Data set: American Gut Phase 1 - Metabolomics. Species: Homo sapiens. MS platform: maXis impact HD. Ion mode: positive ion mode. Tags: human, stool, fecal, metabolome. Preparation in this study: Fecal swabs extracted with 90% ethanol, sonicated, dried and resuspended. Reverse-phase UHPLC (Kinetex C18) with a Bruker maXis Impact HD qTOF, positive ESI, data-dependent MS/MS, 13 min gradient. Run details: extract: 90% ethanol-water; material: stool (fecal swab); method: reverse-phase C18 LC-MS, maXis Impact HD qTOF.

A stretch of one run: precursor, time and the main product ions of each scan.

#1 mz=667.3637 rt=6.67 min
80.0556: 9%; 89.0585: 16%; 131.0854: 9%; 133.0842: 13%; 199.1284: 10%; 227.2001: 53%; 307.2642: 29%; 325.2726: 32%; 427.2906: 15%; 547.3160: 18%; 605.3726: 16%; 607.3395: 37%; 608.3497: 20%; 633.4619: 10%; 664.4312: 18%; 665.3864: 37%; 665.4462: 14%; 667.3651: 100%

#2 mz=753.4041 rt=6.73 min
89.0592: 7%; 133.0872: 11%; 177.1100: 8%; 325.2760: 10%; 357.2794: 6%; 453.2969: 10%; 513.3161: 13%; 573.3320: 6%; 574.3420: 6%; 633.3571: 11%; 691.3992: 6%; 693.3804: 24%; 694.3990: 8%; 749.4678: 10%; 750.4698: 16%; 750.5561: 7%; 751.4269: 32%; 753.4051: 100%

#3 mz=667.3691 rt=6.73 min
89.0607: 14%; 133.0849: 7%; 161.1356: 6%; 199.1319: 6%; 227.2010: 6%; 284.2676: 6%; 307.2625: 11%; 325.2695: 15%; 326.2749: 6%; 367.2610: 9%; 487.3022: 13%; 547.3311: 13%; 605.3620: 8%; 607.3434: 23%; 608.3501: 13%; 664.4327: 10%; 665.3853: 19%; 667.3684: 100%

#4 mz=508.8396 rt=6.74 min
85.1013: 3%; 89.0601: 6%; 95.0867: 4%; 131.0685: 3%; 133.0854: 11%; 177.1123: 6%; 211.2020: 3%; 221.1402: 4%; 227.1983: 4%; 255.2320: 100%; 256.2355: 16%; 257.2319: 2%; 498.3498: 3%; 500.3302: 4%; 500.8259: 3%; 506.3163: 2%; 507.2900: 7%; 508.8354: 4%

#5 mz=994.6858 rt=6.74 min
87.0438: 4%; 89.0605: 21%; 119.0852: 5%; 133.0837: 4%; 135.1134: 3%; 177.1144: 6%; 253.2150: 5%; 255.2308: 100%; 256.2329: 10%; 307.2398: 4%; 575.3231: 4%; 635.3571: 5%; 815.4236: 6%; 877.5070: 5%; 935.5020: 5%; 936.4659: 5%; 991.6199: 5%; 994.6887: 57%

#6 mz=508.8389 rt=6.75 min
85.1022: 4%; 89.0601: 11%; 95.0861: 2%; 133.0860: 9%; 177.1196: 3%; 188.1044: 3%; 211.2014: 3%; 221.1369: 4%; 227.2003: 8%; 255.2318: 100%; 256.2361: 20%; 257.2374: 3%; 377.2213: 3%; 447.2721: 5%; 500.3373: 3%; 506.3726: 2%; 507.2941: 6%; 508.8397: 3%

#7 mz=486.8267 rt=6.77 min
85.0999: 2%; 87.0447: 3%; 89.0584: 8%; 95.0860: 7%; 109.1022: 3%; 121.1036: 3%; 133.0862: 7%; 177.1108: 3%; 188.1023: 2%; 210.1150: 2%; 211.2034: 5%; 255.2314: 100%; 256.2356: 25%; 333.1886: 2%; 478.3185: 3%; 478.8118: 3%; 485.3075: 3%; 486.8277: 2%

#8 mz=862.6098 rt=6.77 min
89.0605: 8%; 133.0859: 10%; 177.1134: 3%; 255.2318: 100%; 256.2357: 20%; 257.2375: 3%; 845.5918: 3%; 862.6095: 42%

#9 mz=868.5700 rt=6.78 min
133.0876: 1%; 255.2302: 6%; 256.2361: 8%; 257.2368: 3%; 639.3602: 1%; 864.6158: 5%; 865.6151: 2%; 868.5698: 100%

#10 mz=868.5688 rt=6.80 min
133.0874: 2%; 255.2313: 10%; 256.2355: 6%; 257.2399: 3%; 639.3513: 2%; 864.6214: 4%; 865.6158: 3%; 866.6269: 1%; 868.5710: 100%

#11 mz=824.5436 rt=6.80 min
255.2321: 9%; 256.2357: 4%; 257.2396: 2%; 595.3298: 2%; 820.5899: 5%; 821.5921: 2%; 824.5435: 100%

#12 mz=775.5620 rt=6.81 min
89.0600: 6%; 133.0857: 7%; 177.1119: 2%; 255.2320: 100%; 256.2360: 17%; 257.2379: 2%; 757.5331: 5%; 775.5611: 16%

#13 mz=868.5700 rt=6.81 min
89.0612: 2%; 133.0859: 3%; 255.2323: 13%; 256.2353: 6%; 257.2385: 3%; 639.3555: 1%; 864.6179: 8%; 865.6272: 4%; 868.5698: 100%

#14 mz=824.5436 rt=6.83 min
255.2328: 6%; 256.2353: 4%; 257.2386: 2%; 595.3326: 3%; 820.5947: 5%; 821.5908: 2%; 824.5440: 100%

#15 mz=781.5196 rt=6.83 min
779.5137: 100%; 781.5215: 11%

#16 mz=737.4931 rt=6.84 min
735.4871: 100%; 737.4930: 11%

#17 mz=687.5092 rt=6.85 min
89.0596: 5%; 133.0854: 5%; 255.2317: 100%; 256.2350: 17%; 669.4783: 10%; 670.4833: 3%; 687.5082: 18%

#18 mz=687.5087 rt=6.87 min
89.0598: 5%; 133.0856: 6%; 177.1123: 2%; 255.2317: 100%; 256.2351: 17%; 669.4786: 10%; 670.4817: 4%; 687.5087: 18%

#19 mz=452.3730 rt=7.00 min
95.0860: 3%; 154.1225: 100%; 155.1259: 13%; 172.1307: 4%; 185.0275: 3%; 253.2509: 3%; 255.2330: 43%; 256.2368: 12%; 278.2378: 2%; 432.3441: 4%; 434.3570: 3%; 435.3630: 4%; 450.3535: 5%; 452.3703: 34%

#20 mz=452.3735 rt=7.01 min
133.0822: 3%; 137.0930: 2%; 141.1282: 2%; 154.1230: 100%; 155.1244: 5%; 172.1313: 5%; 235.2431: 3%; 255.2310: 33%; 256.2362: 17%; 278.2457: 6%; 299.2662: 4%; 313.2697: 2%; 432.3528: 6%; 433.3398: 3%; 434.3611: 10%; 435.3640: 2%; 450.3540: 5%; 452.3733: 42%

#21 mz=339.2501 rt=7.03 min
81.0701: 52%; 82.9467: 38%; 97.0633: 77%; 104.0310: 44%; 168.0395: 63%; 200.1269: 52%; 233.0094: 35%; 268.2997: 100%; 275.8896: 37%; 279.2286: 48%; 281.3250: 52%; 310.3138: 38%; 337.2470: 77%; 337.3174: 52%

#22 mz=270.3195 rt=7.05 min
85.1006: 10%; 89.0588: 5%; 95.0863: 9%; 109.0984: 6%; 160.0814: 10%; 172.0823: 5%; 189.1232: 15%; 213.1087: 6%; 247.2214: 6%; 248.0322: 7%; 251.1679: 6%; 251.2265: 5%; 270.3178: 100%

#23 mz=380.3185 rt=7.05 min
81.0711: 8%; 118.0841: 48%; 123.1172: 7%; 181.0626: 8%; 193.1023: 5%; 227.2002: 8%; 228.2036: 10%; 240.1967: 6%; 255.2313: 100%; 256.2343: 25%; 257.2339: 7%; 262.8790: 6%; 301.1587: 6%; 320.2934: 6%; 321.7465: 6%; 362.2927: 5%; 378.3373: 9%; 380.3141: 14%

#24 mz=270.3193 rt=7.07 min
119.0846: 6%; 218.2025: 5%; 229.2134: 5%; 249.2288: 3%; 252.2027: 5%; 270.3156: 100%

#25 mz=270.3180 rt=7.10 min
85.0982: 89%; 171.0918: 100%; 189.1045: 58%; 204.0937: 50%; 245.2051: 76%; 251.1979: 74%

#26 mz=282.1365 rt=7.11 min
85.1039: 8%; 153.1117: 8%; 163.1457: 7%; 167.1463: 12%; 175.0749: 9%; 194.0860: 17%; 195.0884: 17%; 205.0897: 10%; 222.1221: 9%; 245.0903: 8%; 250.1215: 8%; 251.9060: 8%; 252.1275: 100%; 254.1450: 8%; 259.1214: 6%; 264.1268: 14%; 265.2526: 10%; 282.1366: 11%

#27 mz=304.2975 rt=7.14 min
80.0554: 11%; 83.0858: 9%; 109.0989: 6%; 121.0647: 9%; 257.2248: 7%; 304.2997: 100%

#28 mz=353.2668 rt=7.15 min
83.0867: 15%; 95.0826: 10%; 123.1134: 7%; 125.0765: 9%; 131.0890: 18%; 147.0826: 8%; 153.0912: 8%; 163.1591: 9%; 177.1119: 10%; 252.2263: 9%; 270.1014: 9%; 290.1283: 12%; 331.2992: 42%; 334.2990: 8%; 337.2558: 8%; 338.3480: 13%; 351.1816: 14%; 353.2629: 100%

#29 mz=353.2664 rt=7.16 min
99.0651: 17%; 102.0928: 7%; 113.0766: 11%; 219.1628: 8%; 237.1044: 5%; 305.2289: 5%; 313.2894: 5%; 314.2946: 7%; 331.2964: 26%; 332.3122: 10%; 336.2971: 4%; 338.8703: 7%; 350.2715: 8%; 351.2729: 6%; 353.2691: 100%

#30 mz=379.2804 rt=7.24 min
81.0711: 11%; 99.1208: 13%; 115.9584: 8%; 160.0462: 9%; 227.1995: 22%; 253.2005: 6%; 255.2344: 7%; 266.2568: 8%; 282.0735: 5%; 284.1100: 8%; 324.2744: 7%; 328.2760: 10%; 361.3035: 5%; 362.3657: 7%; 376.7747: 11%; 377.1877: 8%; 377.2750: 9%; 379.2834: 100%

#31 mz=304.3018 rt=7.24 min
80.0515: 8%; 95.0871: 4%; 113.0625: 4%; 145.1011: 3%; 154.8553: 5%; 161.1324: 3%; 285.2989: 3%; 286.1501: 2%; 304.2998: 100%

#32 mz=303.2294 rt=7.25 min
80.0452: 29%; 107.0682: 30%; 113.0613: 35%; 131.0825: 27%; 168.9897: 16%; 283.3259: 20%; 286.1771: 25%; 301.3374: 20%; 303.2315: 100%

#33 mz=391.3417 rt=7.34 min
85.1001: 7%; 89.0599: 100%; 91.0619: 4%; 97.1021: 11%; 107.0691: 12%; 113.1328: 6%; 133.0840: 68%; 151.0956: 4%; 177.1128: 24%; 195.0504: 4%; 195.1234: 99%; 196.1221: 7%; 256.2378: 4%; 262.9290: 5%; 285.2821: 9%; 389.2412: 5%; 389.2640: 5%; 391.3446: 87%

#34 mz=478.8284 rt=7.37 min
80.0575: 3%; 83.0828: 4%; 89.0585: 20%; 95.0867: 3%; 99.1216: 4%; 133.0857: 15%; 166.0885: 3%; 177.1106: 8%; 210.1591: 4%; 221.1505: 4%; 239.2355: 8%; 254.1453: 3%; 283.1727: 4%; 283.2627: 100%; 284.2646: 20%; 360.2491: 3%; 470.3136: 4%; 471.2977: 3%

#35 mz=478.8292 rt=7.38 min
89.0593: 13%; 99.1197: 4%; 107.0721: 4%; 123.1167: 4%; 151.0962: 4%; 177.1150: 6%; 188.1055: 4%; 188.8655: 4%; 210.1132: 5%; 239.2378: 10%; 265.1668: 4%; 283.2209: 4%; 283.2617: 100%; 284.2641: 11%; 377.2133: 4%; 470.3174: 6%; 470.8134: 3%; 478.8272: 6%

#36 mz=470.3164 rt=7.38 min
89.0589: 7%; 98.1072: 5%; 107.0744: 5%; 118.0632: 5%; 133.0878: 10%; 144.0712: 5%; 177.1206: 10%; 187.0370: 5%; 283.2643: 100%; 284.2659: 30%; 285.2709: 9%; 378.2425: 7%; 421.2424: 6%; 450.3928: 5%; 457.3002: 5%; 467.3018: 5%; 468.2901: 7%; 468.8082: 7%

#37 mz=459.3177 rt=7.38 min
81.0693: 3%; 87.0421: 4%; 89.0591: 8%; 99.1053: 2%; 123.1165: 2%; 133.0849: 12%; 177.1098: 6%; 239.2325: 2%; 239.2535: 2%; 248.1133: 2%; 283.2627: 60%; 284.2669: 12%; 285.2682: 2%; 309.1928: 2%; 457.1864: 2%; 457.2935: 5%; 457.3509: 100%

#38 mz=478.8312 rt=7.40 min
89.0591: 24%; 100.1222: 5%; 109.1032: 5%; 133.0833: 7%; 171.1358: 8%; 177.1108: 8%; 201.0137: 5%; 210.1149: 14%; 239.2377: 8%; 283.2633: 100%; 284.2712: 18%; 300.7284: 7%; 333.1956: 7%; 377.2140: 9%; 384.2148: 7%; 403.2049: 7%; 459.2562: 9%; 460.3846: 7%

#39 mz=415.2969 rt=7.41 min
87.0421: 3%; 89.0580: 7%; 95.0855: 5%; 109.1053: 4%; 120.0800: 3%; 133.0871: 16%; 166.0891: 5%; 177.0991: 4%; 177.1237: 4%; 221.1275: 3%; 239.2339: 9%; 283.2142: 4%; 283.2628: 36%; 284.2675: 3%; 296.6873: 4%; 412.7622: 8%; 413.2619: 5%; 413.3229: 100%

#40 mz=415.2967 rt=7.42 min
81.0708: 6%; 87.0418: 4%; 89.0587: 12%; 95.0852: 15%; 133.0846: 4%; 137.1341: 7%; 141.0669: 5%; 151.1015: 5%; 160.1142: 5%; 239.2318: 7%; 283.2655: 45%; 284.2643: 12%; 344.2581: 4%; 365.1328: 4%; 412.3903: 6%; 412.7660: 11%; 413.2522: 5%; 413.3238: 100%

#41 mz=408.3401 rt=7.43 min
90.0601: 10%; 119.0829: 8%; 137.0944: 7%; 149.0197: 9%; 154.1226: 100%; 155.1236: 12%; 156.0169: 11%; 159.1197: 12%; 177.1630: 7%; 187.1467: 9%; 195.1142: 13%; 203.1755: 7%; 225.1705: 9%; 240.2395: 7%; 271.1373: 9%; 391.3478: 39%; 392.3535: 11%; 393.0070: 8%

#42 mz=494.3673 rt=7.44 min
100.0779: 6%; 131.0677: 6%; 133.0845: 8%; 140.1127: 6%; 172.1373: 6%; 177.1087: 10%; 194.1152: 5%; 219.1249: 6%; 230.9427: 9%; 240.1521: 6%; 255.2335: 100%; 256.2308: 17%; 283.2455: 10%; 284.2662: 10%; 309.2766: 14%; 344.2638: 6%; 352.1341: 5%; 494.3703: 21%

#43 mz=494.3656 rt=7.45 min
89.0585: 27%; 117.0561: 11%; 133.0845: 32%; 135.0975: 7%; 135.1164: 10%; 165.1371: 9%; 177.1133: 17%; 199.1254: 9%; 252.2068: 8%; 255.2340: 100%; 256.2323: 29%; 309.2788: 31%; 310.2876: 17%; 420.7791: 7%; 437.9021: 9%; 438.7166: 11%; 441.2582: 7%; 459.3594: 11%

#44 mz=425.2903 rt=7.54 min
133.0866: 4%; 205.1650: 4%; 223.1014: 5%; 283.2642: 6%; 309.2770: 9%; 345.2865: 6%; 364.1541: 6%; 408.7471: 3%; 423.2867: 5%; 425.2878: 100%

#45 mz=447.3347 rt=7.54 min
98.9831: 9%; 103.0361: 4%; 121.0951: 4%; 165.0945: 7%; 167.0716: 4%; 183.1706: 11%; 203.1041: 4%; 255.2357: 8%; 257.1919: 4%; 283.2632: 100%; 284.2672: 22%; 285.2632: 5%; 309.2873: 7%; 340.3490: 5%; 362.2847: 4%; 429.3292: 4%; 445.2426: 4%; 445.3690: 5%

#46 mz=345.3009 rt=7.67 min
79.0580: 8%; 81.0706: 14%; 95.0845: 3%; 149.1106: 5%; 197.2231: 3%; 222.2289: 5%; 239.2303: 5%; 257.2642: 7%; 282.1255: 5%; 283.2595: 100%; 284.2715: 25%; 309.3369: 5%; 325.3068: 4%; 343.3101: 4%

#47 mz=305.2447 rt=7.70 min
80.0523: 5%; 81.0723: 7%; 83.9814: 5%; 113.0571: 5%; 180.0768: 3%; 212.2395: 3%; 296.7596: 2%; 300.3225: 5%; 305.2465: 100%

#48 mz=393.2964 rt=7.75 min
107.0836: 8%; 142.0271: 7%; 147.0491: 6%; 227.2024: 5%; 238.1749: 6%; 292.2658: 4%; 335.0896: 4%; 350.3366: 6%; 374.1576: 4%; 385.7622: 6%; 391.3213: 7%; 393.2996: 100%

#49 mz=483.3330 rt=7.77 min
107.0848: 2%; 481.3509: 100%; 483.3313: 18%

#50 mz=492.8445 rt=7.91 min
80.0557: 5%; 87.0450: 5%; 89.0598: 20%; 95.0889: 6%; 133.0867: 16%; 155.1009: 4%; 171.1382: 5%; 177.1125: 10%; 199.1289: 4%; 227.2018: 5%; 228.2010: 4%; 232.1270: 4%; 267.2689: 4%; 283.2618: 4%; 297.2755: 5%; 311.2936: 100%; 312.2997: 32%; 351.2058: 4%

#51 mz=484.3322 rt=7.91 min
85.1006: 12%; 89.0581: 11%; 133.0851: 7%; 171.1364: 5%; 188.1016: 4%; 197.1347: 4%; 199.1253: 9%; 221.1371: 6%; 254.1492: 4%; 262.1625: 4%; 267.2650: 7%; 311.2932: 100%; 312.2970: 32%; 399.8595: 8%; 404.4009: 4%; 437.2406: 4%; 481.2859: 4%; 481.3462: 10%

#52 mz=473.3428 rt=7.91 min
85.1035: 4%; 87.0830: 4%; 89.0606: 26%; 98.1060: 3%; 111.0719: 4%; 120.0716: 4%; 123.1142: 10%; 131.0653: 5%; 133.0856: 34%; 171.1388: 19%; 177.1101: 12%; 227.2029: 10%; 228.2071: 4%; 267.2645: 8%; 311.2932: 100%; 312.2949: 17%; 470.3522: 9%; 471.3279: 4%

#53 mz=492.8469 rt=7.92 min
87.0413: 3%; 89.0609: 10%; 117.0925: 4%; 133.0847: 27%; 177.1149: 6%; 199.1665: 5%; 210.1166: 4%; 249.2589: 3%; 254.1410: 3%; 267.2680: 6%; 276.1608: 5%; 297.2818: 7%; 311.2954: 100%; 312.2476: 3%; 312.2980: 23%; 343.7604: 3%; 416.9854: 3%; 459.3256: 3%

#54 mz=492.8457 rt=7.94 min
81.0688: 3%; 89.0614: 7%; 133.0857: 7%; 144.0734: 5%; 166.0831: 4%; 171.9861: 4%; 177.1143: 5%; 221.1362: 3%; 227.2054: 5%; 265.1707: 3%; 267.2620: 4%; 297.2840: 4%; 311.2934: 100%; 312.2962: 16%; 313.2538: 3%; 313.3020: 6%; 485.3064: 4%; 490.3137: 3%

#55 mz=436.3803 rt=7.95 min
98.9840: 3%; 154.1227: 100%; 155.1262: 9%; 172.1314: 2%; 419.3736: 12%; 420.3789: 2%; 436.3800: 29%

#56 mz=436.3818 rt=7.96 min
98.9852: 2%; 133.0865: 4%; 154.1222: 100%; 155.1249: 7%; 195.1206: 3%; 419.3749: 13%; 420.3820: 3%; 436.3793: 24%

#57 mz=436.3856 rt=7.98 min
89.0589: 4%; 98.9831: 3%; 137.0962: 2%; 154.1230: 100%; 155.1254: 9%; 172.1320: 3%; 195.1230: 3%; 419.3720: 17%; 420.3824: 2%; 436.3811: 20%

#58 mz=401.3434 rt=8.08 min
81.0697: 7%; 95.0883: 9%; 119.0841: 8%; 137.1290: 11%; 141.0742: 7%; 141.9848: 8%; 148.1233: 9%; 151.1497: 10%; 175.1540: 8%; 188.1513: 8%; 207.1388: 10%; 221.2320: 9%; 228.1573: 9%; 359.2961: 10%; 383.3282: 11%; 384.3377: 7%; 399.3695: 7%; 401.3424: 100%

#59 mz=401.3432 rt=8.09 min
83.0869: 15%; 95.0869: 13%; 97.0968: 6%; 123.1176: 7%; 147.1142: 8%; 152.1485: 6%; 177.1316: 7%; 189.1393: 7%; 192.1342: 6%; 195.1236: 6%; 207.2127: 6%; 283.2593: 7%; 288.0639: 7%; 311.3006: 10%; 343.7002: 6%; 366.9998: 7%; 382.3672: 8%; 401.3423: 100%

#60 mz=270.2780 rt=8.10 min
83.0795: 2%; 97.1010: 3%; 99.1159: 2%; 106.0807: 4%; 111.1198: 3%; 174.0674: 3%; 231.1458: 2%; 251.2002: 4%; 252.2671: 3%; 268.2560: 4%; 270.2802: 100%

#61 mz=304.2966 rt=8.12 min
80.0492: 11%; 85.1049: 3%; 85.1212: 1%; 99.1214: 4%; 151.8245: 2%; 199.1665: 2%; 238.1425: 2%; 259.3253: 3%; 304.3008: 100%

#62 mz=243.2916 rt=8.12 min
83.0843: 44%; 85.1006: 62%; 113.1299: 100%; 119.0880: 75%; 240.7539: 64%

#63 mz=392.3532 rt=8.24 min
154.1239: 25%; 155.1234: 7%; 162.0438: 4%; 166.1205: 4%; 226.7866: 3%; 227.2326: 3%; 292.2545: 4%; 311.2932: 13%; 312.3057: 4%; 313.0577: 4%; 332.2863: 2%; 333.1606: 2%; 346.2744: 4%; 373.3062: 4%; 374.3322: 3%; 375.3431: 3%; 379.3022: 4%; 392.3542: 100%

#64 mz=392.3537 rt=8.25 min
95.0847: 3%; 117.0676: 2%; 132.1041: 3%; 137.0986: 3%; 154.1234: 19%; 155.1238: 3%; 166.0981: 3%; 183.1247: 3%; 194.1273: 3%; 195.1177: 2%; 225.0636: 4%; 243.1406: 3%; 311.2955: 3%; 352.3436: 3%; 372.3335: 3%; 375.2083: 4%; 377.2892: 3%; 392.3533: 100%

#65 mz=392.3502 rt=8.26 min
154.1188: 13%; 161.0208: 4%; 168.1345: 7%; 227.1967: 5%; 311.2903: 3%; 333.1871: 7%; 333.2792: 4%; 348.3384: 4%; 363.3070: 5%; 368.8353: 5%; 379.7824: 6%; 392.3516: 100%

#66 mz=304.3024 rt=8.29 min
80.0500: 12%; 85.1023: 2%; 113.0619: 2%; 153.1140: 1%; 173.1575: 3%; 302.3257: 2%; 304.3008: 100%

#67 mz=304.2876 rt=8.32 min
80.0506: 100%; 132.0905: 27%; 255.7680: 35%

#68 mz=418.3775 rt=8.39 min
89.0559: 11%; 119.0796: 14%; 136.1192: 16%; 153.0649: 20%; 154.1209: 99%; 166.1195: 100%; 177.1609: 13%; 180.1367: 12%; 208.1368: 14%; 222.1525: 14%; 232.1262: 16%; 239.1629: 14%; 311.2999: 18%; 321.1409: 15%; 358.1051: 18%; 370.2176: 14%; 373.3274: 13%; 399.3642: 13%

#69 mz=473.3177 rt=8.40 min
98.9815: 5%; 105.0582: 6%; 139.0740: 4%; 147.1099: 4%; 152.0641: 4%; 171.0120: 6%; 237.1545: 4%; 249.0696: 30%; 267.1721: 6%; 305.1266: 29%; 306.1317: 13%; 307.1208: 5%; 361.1933: 100%; 362.1913: 24%; 417.2565: 54%; 418.2558: 17%; 471.3395: 19%; 473.3220: 54%

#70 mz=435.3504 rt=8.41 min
98.9835: 100%; 116.9930: 7%; 123.0857: 7%; 133.0807: 9%; 137.1356: 9%; 154.1239: 60%; 199.0164: 8%; 213.0043: 9%; 214.9868: 13%; 230.9835: 9%; 233.0070: 10%; 255.1083: 8%; 282.1061: 8%; 359.3351: 8%; 377.2008: 8%; 433.2589: 7%; 433.2976: 18%; 433.3620: 18%

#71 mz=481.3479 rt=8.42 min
93.0696: 5%; 111.1154: 6%; 119.0835: 7%; 123.0404: 6%; 123.1142: 10%; 144.0763: 6%; 195.1031: 5%; 233.1820: 6%; 240.0899: 6%; 240.2528: 5%; 311.2872: 12%; 325.2661: 8%; 363.3234: 5%; 387.2662: 6%; 463.2885: 7%; 478.4311: 7%; 479.3296: 7%; 481.3526: 100%

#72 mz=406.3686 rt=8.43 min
93.0572: 9%; 126.0502: 4%; 129.0895: 8%; 152.0697: 6%; 154.1196: 20%; 158.1158: 7%; 166.1247: 14%; 175.1012: 12%; 189.1644: 8%; 206.1655: 6%; 210.1609: 13%; 211.1005: 8%; 259.0918: 5%; 318.2707: 6%; 360.9764: 5%; 388.3565: 7%; 390.3209: 9%; 406.3633: 100%

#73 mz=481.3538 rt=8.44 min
87.0442: 11%; 139.9439: 8%; 163.0393: 7%; 171.0260: 10%; 227.2012: 8%; 234.1965: 9%; 271.1422: 8%; 330.2946: 12%; 390.9117: 13%; 394.1828: 7%; 410.3052: 7%; 417.3525: 9%; 437.3485: 17%; 461.3721: 8%; 461.4064: 9%; 465.3739: 7%; 479.5170: 7%; 481.3489: 100%

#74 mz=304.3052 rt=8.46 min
80.0387: 58%; 80.0510: 60%; 127.0452: 35%; 149.1288: 58%; 199.1401: 46%; 230.1178: 58%; 302.2506: 60%; 302.2972: 100%
